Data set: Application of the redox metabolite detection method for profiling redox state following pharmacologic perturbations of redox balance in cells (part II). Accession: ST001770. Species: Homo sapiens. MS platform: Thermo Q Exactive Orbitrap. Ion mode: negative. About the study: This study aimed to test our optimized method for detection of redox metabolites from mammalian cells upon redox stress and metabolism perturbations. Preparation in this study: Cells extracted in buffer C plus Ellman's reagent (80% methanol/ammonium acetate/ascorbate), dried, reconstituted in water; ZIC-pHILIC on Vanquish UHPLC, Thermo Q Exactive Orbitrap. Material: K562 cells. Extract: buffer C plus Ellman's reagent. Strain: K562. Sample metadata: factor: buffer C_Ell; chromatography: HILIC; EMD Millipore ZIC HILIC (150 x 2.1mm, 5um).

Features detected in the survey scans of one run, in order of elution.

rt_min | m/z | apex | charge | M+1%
12.11 | 580.930 | 1.5e5 | 1 | 25
12.11 | 722.865 | 1.4e5 | - | -
12.11 | 185.112 | 1.1e5 | - | -
12.11 | 604.895 | 1.0e5 | 1 | 8
12.11 | 482.925 | 9.7e4 | - | -
12.11 | 603.899 | 9.6e4 | - | -
12.11 | 485.969 | 6.7e4 | - | -
12.11 | 539.985 | 5.5e4 | - | -
12.13 | 388.936 | 1.9e5 | - | -
12.15 | 138.971 | 6.1e5 | - | -
12.15 | 118.942 | 4.9e5 | - | -
12.15 | 176.917 | 4.3e5 | - | -
12.15 | 195.927 | 4.0e5 | - | -
12.15 | 336.859 | 3.6e5 | - | -
12.15 | 73.030 | 3.1e5 | - | -
12.15 | 415.956 | 2.3e5 | - | -
12.15 | 218.905 | 1.9e5 | - | -
12.15 | 97.959 | 1.8e5 | - | -
12.15 | 700.880 | 1.5e5 | - | -
12.15 | 330.842 | 1.5e5 | - | -
12.15 | 152.918 | 1.4e5 | - | -
12.15 | 716.849 | 9.5e4 | - | -
12.15 | 211.001 | 8.8e4 | - | -
12.15 | 232.884 | 6.5e4 | - | -
12.18 | 85.030 | 4.4e5 | - | -
12.18 | 191.009 | 1.9e5 | - | -
12.18 | 259.023 | 1.7e5 | - | -
12.18 | 556.908 | 1.6e5 | - | -
12.18 | 113.024 | 1.3e5 | - | -
12.18 | 130.023 | 1.3e5 | - | -
12.18 | 161.009 | 1.1e5 | - | -
12.18 | 314.865 | 1.0e5 | - | -
12.18 | 314.877 | 9.2e4 | - | -
12.18 | 456.809 | 7.8e4 | - | -
12.18 | 942.909 | 7.3e4 | - | -
12.18 | 603.917 | 6.0e4 | - | -
12.20 | 436.957 | 4.9e5 | 1 | 10
12.22 | 91.022 | 9.3e5 | - | -
12.22 | 168.991 | 2.8e5 | - | -
12.22 | 186.005 | 2.4e5 | - | -
12.22 | 142.015 | 9.6e4 | - | -
12.22 | 231.000 | 8.8e4 | - | -
12.22 | 112.988 | 8.5e4 | - | -
12.22 | 844.944 | 6.1e4 | - | -
12.22 | 308.048 | 5.4e4 | - | -
12.26 | 288.987 | 8.1e5 | 1 | 8
12.26 | 458.938 | 2.9e5 | 1 | 10
12.26 | 191.029 | 2.7e5 | - | -
12.26 | 212.989 | 1.8e5 | - | -
12.26 | 310.969 | 1.6e5 | 1 | 15
12.26 | 216.919 | 1.2e5 | - | -
12.26 | 110.025 | 1.1e5 | - | -
12.26 | 391.033 | 9.4e4 | - | -
12.26 | 191.032 | 9.0e4 | - | -
12.26 | 463.005 | 8.4e4 | - | -
12.26 | 137.025 | 6.1e4 | - | -
12.26 | 578.889 | 5.7e4 | - | -
12.26 | 74.994 | 5.6e4 | - | -
12.29 | 121.030 | 8.8e5 | - | -
12.29 | 154.015 | 8.8e5 | 1 | 8
12.29 | 123.999 | 4.8e5 | - | -
12.29 | 124.017 | 2.1e5 | - | -
12.29 | 125.024 | 1.5e5 | - | -
12.29 | 157.087 | 8.4e4 | - | -
12.29 | 123.009 | 8.2e4 | - | -
12.29 | 579.946 | 8.1e4 | - | -
12.29 | 678.989 | 7.6e4 | - | -
12.29 | 124.040 | 7.4e4 | - | -
12.29 | 365.037 | 7.2e4 | - | -
12.29 | 409.044 | 6.9e4 | - | -
12.29 | 205.035 | 5.9e4 | - | -
12.29 | 88.040 | 5.6e4 | - | -
12.29 | 241.012 | 5.5e4 | - | -
12.29 | 377.013 | 5.4e4 | - | -
12.33 | 106.996 | 8.0e5 | - | -
12.33 | 360.971 | 4.2e5 | - | -
12.33 | 504.946 | 1.9e5 | - | -
12.33 | 207.015 | 1.1e5 | - | -
12.33 | 294.994 | 9.8e4 | - | -
12.33 | 406.993 | 9.5e4 | 1 | 27
12.33 | 552.999 | 6.7e4 | - | -
12.37 | 402.012 | 2.8e5 | 1 | 9
12.37 | 462.068 | 1.0e5 | 1 | 8
12.37 | 230.530 | 1.0e5 | - | -
12.37 | 163.025 | 7.4e4 | - | -
12.37 | 260.475 | 5.7e4 | - | -
12.37 | 821.978 | 5.5e4 | - | -
12.37 | 521.958 | 5.5e4 | - | -
12.39 | 604.071 | 3.2e5 | 1 | 21
12.40 | 251.470 | 5.3e5 | 2 | 17
12.40 | 503.945 | 3.0e5 | - | -
12.40 | 505.947 | 6.9e4 | - | -
12.40 | 537.935 | 6.5e4 | - | -
12.40 | 525.927 | 6.1e4 | 1 | 49
12.40 | 493.454 | 5.5e4 | - | -
12.42 | 402.047 | 6.3e4 | - | -
12.44 | 94.981 | 9.6e5 | - | -
12.44 | 369.000 | 3.1e5 | 1 | 10
12.44 | 601.937 | 9.3e4 | - | -
12.44 | 252.469 | 5.4e4 | - | -
12.46 | 503.961 | 1.4e5 | - | -
12.47 | 123.999 | 9.2e5 | - | -
12.47 | 131.083 | 2.7e5 | - | -
12.47 | 304.079 | 2.0e5 | 1 | 9
12.47 | 169.098 | 7.5e4 | - | -
12.47 | 189.004 | 7.2e4 | - | -
12.51 | 112.988 | 9.5e4 | - | -
12.51 | 118.952 | 8.6e4 | - | -
12.55 | 78.959 | 3.4e5 | - | -
12.55 | 458.949 | 1.5e5 | - | -
12.55 | 194.947 | 1.0e5 | - | -
12.55 | 310.979 | 8.7e4 | - | -
12.57 | 244.997 | 1.5e5 | - | -
12.57 | 480.931 | 7.0e4 | - | -
12.58 | 177.092 | 9.4e4 | - | -
12.58 | 220.972 | 8.0e4 | - | -
12.58 | 317.936 | 5.5e4 | - | -
12.60 | 235.122 | 1.4e5 | - | -
12.62 | 422.088 | 3.3e5 | 1 | 20
12.62 | 259.961 | 3.1e5 | - | -
12.62 | 94.993 | 1.4e5 | - | -
12.62 | 399.011 | 8.1e4 | - | -
12.62 | 314.906 | 5.6e4 | - | -
12.62 | 462.927 | 5.5e4 | - | -
12.66 | 286.920 | 1.6e5 | - | -
12.66 | 339.928 | 1.5e5 | - | -
12.66 | 294.994 | 9.9e4 | - | -
12.66 | 581.948 | 9.0e4 | - | -
12.66 | 441.948 | 7.9e4 | - | -
12.66 | 333.911 | 7.6e4 | - | -
12.66 | 640.945 | 7.5e4 | - | -
12.66 | 257.966 | 7.0e4 | - | -
12.69 | 198.062 | 6.1e5 | - | -
12.69 | 80.965 | 3.8e5 | - | -
12.69 | 220.179 | 2.8e5 | - | -
12.69 | 168.984 | 2.2e5 | - | -
12.69 | 532.906 | 1.1e5 | - | -
12.69 | 493.000 | 9.7e4 | - | -
12.73 | 124.994 | 8.5e5 | - | -
12.73 | 197.911 | 6.9e5 | - | -
12.73 | 125.995 | 4.5e5 | - | -
12.73 | 167.989 | 4.2e5 | - | -
12.73 | 138.986 | 2.5e5 | - | -
12.73 | 138.020 | 2.4e5 | - | -
12.73 | 411.997 | 1.8e5 | 1 | 5
12.73 | 633.924 | 1.2e5 | 1 | 11
12.73 | 346.023 | 9.3e4 | - | -
12.76 | 136.994 | 9.6e5 | - | -
12.76 | 317.946 | 7.3e5 | - | -
12.76 | 98.490 | 4.6e5 | - | -
12.76 | 639.941 | 2.6e5 | - | -
12.76 | 459.906 | 2.6e5 | - | -
12.76 | 538.922 | 2.4e5 | 1 | 8
12.76 | 239.060 | 1.2e5 | - | -
12.80 | 125.002 | 6.0e5 | - | -
12.80 | 135.986 | 5.8e5 | - | -
12.80 | 197.969 | 5.4e5 | - | -
12.80 | 123.994 | 1.7e5 | - | -
12.80 | 275.964 | 1.5e5 | - | -
12.80 | 336.888 | 1.4e5 | - | -
12.80 | 293.937 | 1.4e5 | - | -
12.80 | 396.961 | 1.2e5 | - | -
12.82 | 460.901 | 4.2e5 | - | -
12.84 | 94.981 | 1.0e6 | - | -
12.84 | 458.903 | 8.1e5 | - | -
12.84 | 169.992 | 7.1e5 | - | -
12.84 | 212.003 | 2.1e5 | - | -
12.84 | 440.945 | 2.0e5 | - | -
12.84 | 286.920 | 1.9e5 | - | -
12.84 | 99.009 | 1.8e5 | - | -
12.84 | 197.964 | 1.6e5 | - | -
12.84 | 227.202 | 1.4e5 | - | -
12.84 | 226.018 | 1.3e5 | - | -
12.84 | 434.928 | 1.2e5 | 1 | 6
12.84 | 223.028 | 1.2e5 | - | -
12.84 | 437.906 | 1.2e5 | - | -
12.84 | 503.946 | 1.1e5 | - | -
12.87 | 197.969 | 2.7e5 | - | -
12.87 | 87.045 | 2.1e5 | - | -
12.87 | 114.056 | 2.0e5 | - | -
12.87 | 253.944 | 1.9e5 | - | -
12.87 | 264.161 | 1.2e5 | - | -
12.87 | 399.011 | 1.0e5 | - | -
12.87 | 333.911 | 9.3e4 | - | -
12.87 | 161.009 | 9.1e4 | - | -
12.87 | 256.237 | 7.9e4 | - | -
12.87 | 297.912 | 7.5e4 | - | -
12.87 | 371.066 | 7.5e4 | - | -
12.87 | 288.918 | 7.4e4 | - | -
12.87 | 281.969 | 7.1e4 | - | -
12.87 | 318.949 | 6.7e4 | - | -
12.91 | 143.108 | 6.7e5 | - | -
12.91 | 216.929 | 2.1e5 | - | -
12.91 | 337.042 | 1.7e5 | - | -
12.91 | 130.087 | 1.4e5 | - | -
12.91 | 93.035 | 1.4e5 | - | -
12.91 | 241.217 | 9.9e4 | - | -
12.91 | 461.904 | 7.8e4 | - | -
12.91 | 250.145 | 6.7e4 | - | -
12.91 | 338.045 | 6.4e4 | - | -
12.91 | 325.934 | 5.6e4 | - | -
12.95 | 94.981 | 1.0e6 | - | -
12.95 | 251.962 | 8.9e4 | - | -
12.95 | 239.060 | 6.9e4 | - | -
12.95 | 145.051 | 6.9e4 | - | -
12.95 | 415.923 | 6.4e4 | - | -
12.95 | 152.035 | 5.5e4 | - | -
12.96 | 601.011 | 3.7e5 | 1 | 26
12.96 | 361.910 | 5.4e4 | - | -
12.98 | 622.994 | 1.6e5 | 1 | 23
12.98 | 193.024 | 1.2e5 | - | -
12.98 | 698.991 | 1.2e5 | - | -
12.98 | 113.024 | 1.1e5 | - | -
12.98 | 235.171 | 8.7e4 | - | -
12.98 | 121.041 | 6.9e4 | - | -
12.98 | 314.906 | 6.4e4 | - | -
12.98 | 289.010 | 6.0e4 | - | -
12.98 | 616.978 | 5.7e4 | - | -
13.02 | 172.025 | 3.4e5 | - | -
13.02 | 125.024 | 2.5e5 | - | -
13.02 | 209.031 | 2.4e5 | - | -
13.02 | 271.473 | 1.9e5 | - | -
13.02 | 402.996 | 1.6e5 | 1 | 11
13.02 | 177.092 | 1.0e5 | - | -
13.02 | 641.938 | 9.6e4 | - | -
13.02 | 297.153 | 5.9e4 | - | -
13.05 | 116.983 | 6.1e5 | - | -
13.05 | 75.009 | 1.5e5 | - | -
13.05 | 565.935 | 1.0e5 | 1 | 43
13.05 | 545.951 | 1.0e5 | 1 | 17
13.05 | 81.046 | 9.2e4 | - | -
13.05 | 191.029 | 5.9e4 | - | -
13.05 | 130.023 | 5.9e4 | - | -
13.07 | 392.048 | 5.9e4 | - | -
13.09 | 544.954 | 1.5e5 | - | -
13.09 | 543.969 | 1.0e5 | - | -
13.09 | 161.046 | 1.0e5 | - | -
13.09 | 158.127 | 7.1e4 | - | -
13.11 | 386.034 | 1.1e5 | - | -
13.13 | 361.042 | 3.9e5 | 1 | 11
13.13 | 442.018 | 1.7e5 | 1 | 18
13.13 | 226.030 | 1.6e5 | 2 | 16
13.13 | 240.054 | 1.1e5 | - | -
13.13 | 171.103 | 1.1e5 | - | -
13.13 | 115.040 | 9.4e4 | - | -
13.13 | 194.947 | 9.1e4 | - | -
13.13 | 641.944 | 7.2e4 | - | -
13.15 | 453.067 | 2.8e5 | 1 | 16
13.16 | 543.950 | 5.0e5 | - | -
13.16 | 559.932 | 1.7e5 | - | -
13.16 | 176.936 | 7.6e4 | - | -
13.16 | 581.914 | 7.2e4 | - | -
13.16 | 135.045 | 6.1e4 | - | -
13.20 | 149.028 | 6.0e4 | - | -
13.20 | 191.011 | 5.7e4 | - | -
13.24 | 96.970 | 9.9e5 | - | -
13.24 | 312.037 | 1.0e5 | - | -
13.24 | 349.042 | 9.0e4 | 1 | 16
13.24 | 356.027 | 8.9e4 | - | -
13.24 | 367.053 | 8.1e4 | - | -
13.27 | 122.968 | 1.9e5 | - | -
13.27 | 224.916 | 1.6e5 | - | -
13.27 | 118.952 | 1.3e5 | - | -
13.27 | 222.915 | 9.0e4 | - | -
13.27 | 228.932 | 8.8e4 | - | -
13.27 | 205.160 | 8.1e4 | - | -
13.27 | 152.927 | 7.0e4 | - | -
13.27 | 174.947 | 6.8e4 | - | -
13.29 | 260.893 | 6.9e4 | - | -
13.31 | 189.004 | 7.1e5 | 1 | 8
13.31 | 158.944 | 1.4e5 | - | -
13.35 | 94.981 | 9.7e5 | - | -
13.35 | 100.986 | 2.6e5 | - | -
13.35 | 220.900 | 7.0e4 | - | -
13.38 | 143.108 | 5.6e5 | - | -
13.38 | 192.920 | 8.3e4 | - | -
13.42 | 89.024 | 4.1e5 | - | -
13.42 | 153.067 | 1.7e5 | - | -
13.42 | 134.047 | 1.2e5 | - | -
13.42 | 129.056 | 7.5e4 | - | -
13.42 | 198.918 | 6.3e4 | - | -
13.47 | 287.039 | 8.1e4 | - | -
13.49 | 94.981 | 1.0e6 | - | -
13.49 | 154.015 | 2.3e5 | - | -
13.49 | 295.886 | 1.2e5 | - | -
13.49 | 112.988 | 7.5e4 | - | -
13.49 | 253.002 | 6.9e4 | - | -
13.49 | 136.965 | 5.8e4 | - | -
13.51 | 385.017 | 6.1e4 | - | -
13.53 | 347.026 | 4.0e5 | 1 | 15
13.53 | 265.057 | 2.3e5 | - | -
13.53 | 133.014 | 1.9e5 | - | -
13.53 | 313.186 | 1.5e5 | - | -
13.53 | 185.091 | 1.0e5 | - | -
13.53 | 122.033 | 8.9e4 | - | -
13.53 | 143.976 | 8.1e4 | - | -
13.53 | 219.067 | 7.2e4 | - | -
13.53 | 223.088 | 6.9e4 | - | -
13.53 | 285.038 | 6.7e4 | - | -
13.53 | 153.113 | 6.1e4 | - | -
13.53 | 327.032 | 5.8e4 | - | -
13.53 | 199.008 | 5.6e4 | - | -
13.56 | 187.966 | 1.7e5 | - | -
13.56 | 343.049 | 1.0e5 | 1 | 19
13.58 | 386.009 | 6.9e4 | 1 | 23
13.60 | 94.981 | 9.8e5 | - | -
13.60 | 198.004 | 7.1e5 | - | -
13.60 | 111.009 | 5.1e5 | - | -
13.60 | 240.052 | 4.2e5 | 1 | 12
13.60 | 229.959 | 2.9e5 | 1 | 11
13.60 | 166.023 | 2.4e5 | - | -
13.60 | 216.052 | 1.9e5 | - | -
13.60 | 159.528 | 1.7e5 | - | -
13.60 | 135.971 | 1.6e5 | - | -
13.60 | 110.025 | 1.4e5 | - | -
13.60 | 146.046 | 8.1e4 | - | -
13.60 | 337.042 | 7.1e4 | - | -
13.60 | 131.035 | 6.1e4 | - | -
13.60 | 172.062 | 5.6e4 | - | -
13.60 | 143.035 | 5.5e4 | - | -
13.62 | 342.045 | 7.2e5 | - | -
13.62 | 663.117 | 8.4e4 | 1 | 21
13.64 | 364.027 | 2.0e5 | 1 | 13
13.64 | 440.023 | 1.9e5 | 1 | 15
13.64 | 462.005 | 1.7e5 | 1 | 14
13.64 | 297.883 | 9.7e4 | - | -
13.64 | 483.986 | 8.0e4 | 1 | 18
13.64 | 118.005 | 7.7e4 | - | -
13.64 | 358.010 | 6.0e4 | 1 | 19
13.64 | 320.082 | 5.5e4 | - | -
13.67 | 128.035 | 9.6e5 | - | -
13.67 | 127.004 | 1.4e5 | - | -
13.71 | 156.943 | 1.5e5 | - | -
13.75 | 162.960 | 6.0e4 | - | -
13.78 | 188.940 | 1.5e5 | - | -
13.78 | 222.915 | 9.5e4 | - | -
13.78 | 228.932 | 8.1e4 | - | -
13.82 | 140.978 | 6.0e4 | - | -
13.86 | 131.083 | 5.0e5 | - | -
13.86 | 89.024 | 4.3e5 | - | -
13.86 | 264.952 | 9.5e4 | - | -
13.86 | 226.997 | 5.9e4 | - | -
13.89 | 337.028 | 7.9e4 | - | -
13.89 | 185.155 | 5.8e4 | - | -
13.89 | 413.023 | 5.6e4 | - | -
13.89 | 331.011 | 5.3e4 | - | -
13.91 | 315.046 | 1.4e5 | - | -
13.91 | 279.069 | 7.9e4 | - | -
13.93 | 235.079 | 2.6e5 | 1 | 8
13.93 | 301.051 | 1.4e5 | - | -
13.93 | 295.034 | 8.7e4 | - | -
13.93 | 391.041 | 5.8e4 | - | -
13.93 | 341.193 | 5.5e4 | - | -
13.96 | 293.064 | 4.8e5 | 1 | 9
13.96 | 129.092 | 1.5e5 | - | -
13.96 | 71.014 | 1.1e5 | - | -
13.96 | 112.988 | 8.3e4 | - | -
13.96 | 407.145 | 7.3e4 | - | -
13.96 | 543.170 | 6.3e4 | - | -
13.96 | 231.948 | 6.0e4 | - | -
14.00 | 128.035 | 9.1e5 | - | -
14.00 | 145.014 | 2.0e5 | - | -
14.00 | 467.176 | 1.7e5 | - | -
14.04 | 127.999 | 1.1e5 | - | -
14.04 | 384.193 | 1.1e5 | - | -
14.07 | 370.203 | 3.6e5 | - | -
14.07 | 271.081 | 3.6e5 | - | -
14.07 | 173.097 | 2.7e5 | - | -
14.07 | 543.312 | 2.5e5 | 1 | 29
14.07 | 641.291 | 1.6e5 | 1 | 24
14.07 | 385.163 | 1.6e5 | - | -
14.07 | 739.407 | 1.3e5 | - | -
14.07 | 173.094 | 1.1e5 | - | -
14.07 | 755.375 | 9.9e4 | - | -
14.07 | 433.175 | 9.8e4 | - | -
14.07 | 761.391 | 8.1e4 | - | -
14.07 | 663.272 | 7.1e4 | - | -
14.07 | 446.197 | 6.3e4 | - | -
14.09 | 559.276 | 1.5e5 | - | -
14.11 | 129.019 | 6.1e5 | - | -
14.11 | 619.308 | 5.3e5 | 1 | 24
14.11 | 565.294 | 4.2e5 | 1 | 26
14.11 | 717.426 | 3.4e5 | 1 | 26
14.11 | 815.402 | 1.3e5 | - | -
14.11 | 177.029 | 8.3e4 | - | -
14.11 | 913.520 | 6.9e4 | - | -
14.11 | 733.392 | 6.2e4 | - | -
14.11 | 77.274 | 5.9e4 | - | -
14.11 | 173.165 | 5.8e4 | - | -
14.11 | 719.402 | 5.4e4 | - | -
14.13 | 557.306 | 7.4e4 | 1 | 48
14.15 | 128.035 | 1.0e6 | - | -
14.15 | 174.102 | 5.9e5 | 1 | 9
14.15 | 445.194 | 3.5e5 | - | -
14.15 | 115.077 | 3.4e5 | - | -
14.15 | 891.539 | 1.5e5 | 1 | 47
14.15 | 869.558 | 1.3e5 | 1 | 39
14.15 | 170.997 | 1.2e5 | - | -
14.15 | 195.051 | 1.0e5 | - | -
14.15 | 967.534 | 9.3e4 | 1 | 43
